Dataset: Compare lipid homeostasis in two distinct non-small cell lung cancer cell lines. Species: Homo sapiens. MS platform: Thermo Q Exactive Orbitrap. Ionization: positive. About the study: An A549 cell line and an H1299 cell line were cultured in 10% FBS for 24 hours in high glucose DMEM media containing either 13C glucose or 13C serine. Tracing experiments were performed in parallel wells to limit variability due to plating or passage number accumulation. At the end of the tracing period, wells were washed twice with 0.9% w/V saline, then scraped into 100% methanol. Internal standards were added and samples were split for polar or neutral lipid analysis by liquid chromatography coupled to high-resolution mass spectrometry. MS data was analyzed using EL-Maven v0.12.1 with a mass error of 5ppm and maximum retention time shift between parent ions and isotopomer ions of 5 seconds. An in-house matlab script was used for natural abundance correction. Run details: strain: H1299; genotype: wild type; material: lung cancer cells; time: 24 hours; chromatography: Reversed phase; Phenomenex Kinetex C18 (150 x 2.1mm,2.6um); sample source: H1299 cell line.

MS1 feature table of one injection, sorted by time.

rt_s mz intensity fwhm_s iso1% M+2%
106 322.931 3.5e5 26 - -
106 580.870 3.2e5 18 - -
106 343.954 3.1e5 34 - -
106 413.005 7.5e5 26 - -
106 714.925 6.8e5 23 - -
106 600.807 5.8e5 20 - -
106 388.960 5.4e5 24 - -
106 634.721 3.4e5 19 - -
107 656.966 6.0e5 24 - -
107 332.999 4.7e5 24 - -
107 516.807 4.3e5 23 - -
107 746.842 4.2e5 20 - -
107 354.024 4.1e5 13 - -
107 362.105 4.0e5 29 - -
107 530.919 3.9e5 24 - -
107 474.822 3.5e5 17 - -
108 482.892 1.6e6 22 - -
108 632.921 8.8e5 24 - -
108 491.967 6.1e5 23 - -
108 728.902 5.5e5 17 - -
108 680.813 4.0e5 18 - -
108 317.993 4.0e5 21 - -
108 730.898 3.8e5 16 - -
108 544.845 3.4e5 9 - -
108 259.965 3.4e5 23 - -
108 712.928 1.1e6 22 - -
108 736.972 1.1e6 26 22 -
108 606.880 9.4e5 23 - -
108 302.012 7.0e5 24 - -
108 317.986 3.2e5 23 - -
108 602.804 3.2e5 21 - -
109 326.957 1.4e6 27 - -
109 457.271 3.3e5 31 - -
109 460.015 3.0e5 20 - -
109 400.889 1.2e6 22 - -
109 285.995 8.5e5 38 - -
109 426.931 8.5e5 24 - -
109 342.931 7.1e5 26 - -
109 522.911 5.9e5 16 - -
109 271.002 5.6e5 42 - -
109 648.896 5.3e5 17 - -
109 470.963 4.5e5 24 - -
109 292.876 4.1e5 16 - -
109 740.768 3.8e5 18 - -
110 738.968 4.4e5 18 - -
110 416.863 3.9e5 18 - -
110 510.982 3.0e5 16 - -
110 328.035 1.1e6 24 - -
110 278.899 9.8e5 18 - -
110 646.899 7.0e5 19 - -
110 577.011 6.8e5 20 - -
110 706.854 6.0e5 14 - -
110 672.940 3.6e5 15 - -
110 301.035 3.3e5 24 - -
111 276.902 2.5e6 19 - -
111 492.960 1.7e6 27 - -
111 630.925 1.3e6 24 - -
111 564.896 9.9e5 20 - -
111 508.934 8.5e5 21 - -
111 346.976 8.5e5 19 - -
111 566.893 7.8e5 19 - -
111 495.008 7.5e5 23 - -
111 552.967 6.1e5 24 - -
111 296.009 5.9e5 27 - -
111 440.908 5.5e5 18 - -
111 333.992 5.0e5 23 - -
111 332.001 4.2e5 17 - -
111 500.863 4.1e5 19 - -
111 476.819 4.1e5 17 - -
111 554.963 3.6e5 24 - -
111 634.970 3.0e5 18 - -
111 424.934 2.6e6 22 - -
111 284.009 1.0e6 21 - -
111 670.943 8.0e5 18 - -
111 342.030 7.1e5 19 - -
111 540.205 6.5e5 15 - -
111 395.116 5.4e5 14 - -
111 530.146 4.9e5 13 - -
111 324.040 3.2e5 21 - -
112 326.056 2.2e6 28 - -
112 537.195 1.1e6 15 - -
112 451.153 1.0e6 15 - -
112 421.132 6.7e5 13 - -
112 480.033 3.0e5 25 - -
112 302.019 1.4e6 27 - -
112 484.890 1.1e6 21 - -
112 273.043 6.8e5 24 - -
112 590.937 5.1e5 17 - -
112 344.009 4.5e5 15 - -
112 456.040 3.8e5 27 - -
112 572.065 3.6e5 24 - -
112 517.012 3.6e5 29 - -
112 427.088 3.4e5 15 - -
112 472.960 3.0e5 25 - -
113 654.969 1.9e6 27 16 -
113 419.153 1.2e6 13 - -
113 359.091 7.1e5 13 - -
113 356.045 6.6e5 18 - -
113 316.027 6.3e5 24 - -
113 375.065 4.4e5 14 - -
113 680.017 4.2e5 19 - -
113 604.914 3.8e5 17 - -
113 628.958 3.6e5 15 - -
113 298.072 3.6e5 14 - -
113 340.072 2.2e6 26 - -
113 441.094 1.1e6 10 - -
113 519.052 8.3e5 18 - -
113 437.049 8.2e5 19 - -
113 449.982 5.8e5 24 - -
113 601.056 5.2e5 18 27 -
113 498.866 4.7e5 20 - -
113 394.132 4.7e5 14 - -
113 422.163 4.0e5 12 - -
113 299.983 3.9e5 17 - -
113 381.079 3.9e5 12 - -
113 422.075 3.4e5 18 - -
113 298.025 3.1e5 26 - -
113 460.072 3.0e5 7 - -
114 588.940 1.4e6 20 - -
114 374.056 6.7e5 21 - -
114 450.976 3.9e5 24 - -
114 467.153 3.7e5 10 - -
114 523.098 3.4e5 9 - -
114 435.127 3.2e5 14 - -
114 467.127 3.0e5 15 - -
114 370.057 3.0e5 10 - -
114 679.014 2.0e6 24 - -
114 365.105 1.5e6 13 - -
114 612.984 1.5e6 20 17 -
114 378.069 1.2e6 12 - -
114 464.117 9.6e5 16 - -
114 694.988 7.7e5 17 - -
114 392.043 7.5e5 23 - -
114 377.106 6.9e5 14 - -
114 444.098 5.6e5 12 - -
114 526.101 4.5e5 10 - -
114 586.081 4.4e5 21 - -
114 450.002 4.1e5 23 - -
114 426.120 3.4e5 10 - -
115 506.937 2.4e6 20 - -
115 310.040 1.6e6 27 - -
115 302.074 1.2e6 13 - -
115 371.020 1.2e6 16 - -
115 457.068 4.2e5 10 - -
115 412.104 3.8e5 12 - -
115 391.121 3.6e5 13 - -
115 384.077 3.1e5 13 - -
115 546.955 6.7e5 19 - -
115 474.046 5.9e5 22 - -
115 367.978 3.2e5 23 - -
116 286.970 1.0e6 28 - -
116 464.952 9.5e5 18 - -
116 490.062 4.5e5 24 - -
116 305.084 3.6e5 12 - -
116 556.049 3.2e5 14 - -
116 504.078 4.8e5 23 - -
116 532.005 3.1e5 21 - -
117 295.025 3.3e5 23 - -
117 300.946 1.8e6 23 - -
117 382.949 6.8e5 21 - -
123 409.271 7.7e5 64 - -
125 531.002 3.6e5 32 - -
126 292.959 5.0e5 34 - -
144 281.051 1.2e6 56 - -
157 262.981 3.3e5 36 - -
158 344.984 5.6e5 71 - -
171 262.981 3.6e5 15 - -
175 262.981 3.6e5 3 - -
180 299.079 3.7e5 7 - -
182 299.079 3.9e5 7 - -
195 299.079 4.6e5 11 - -
211 372.101 6.2e5 83 - -
211 373.098 3.3e5 135 - -
217 299.062 1.3e6 133 - -
217 298.082 9.2e5 52 - -
217 299.079 4.9e5 69 - -
248 266.173 1.5e6 10 14 1
248 282.147 3.0e5 10 - -
255 336.129 1.0e6 8 15 1
256 556.224 6.4e5 8 23 4
266 353.187 3.6e5 6 18 4
266 331.205 1.4e6 6 19 4
274 480.244 4.1e5 21 23 4
283 566.281 7.9e5 16 23 -
287 295.191 3.1e5 24 - -
288 282.204 1.5e6 7 14 -
289 317.173 1.3e6 7 18 1
290 652.318 1.3e6 10 28 5
290 277.180 5.1e5 7 17 -
290 299.162 3.3e5 7 15 -
291 502.193 4.7e5 8 23 7
296 250.178 3.2e5 9 15 -
298 738.355 1.1e6 7 31 7
298 343.188 9.2e5 7 14 -
299 521.164 6.3e5 8 25 9
299 608.292 3.2e5 8 29 -
301 449.149 3.1e5 5 21 -
303 306.290 4.4e5 6 18 -
303 528.274 3.1e5 5 31 22
307 277.201 3.1e5 5 13 -
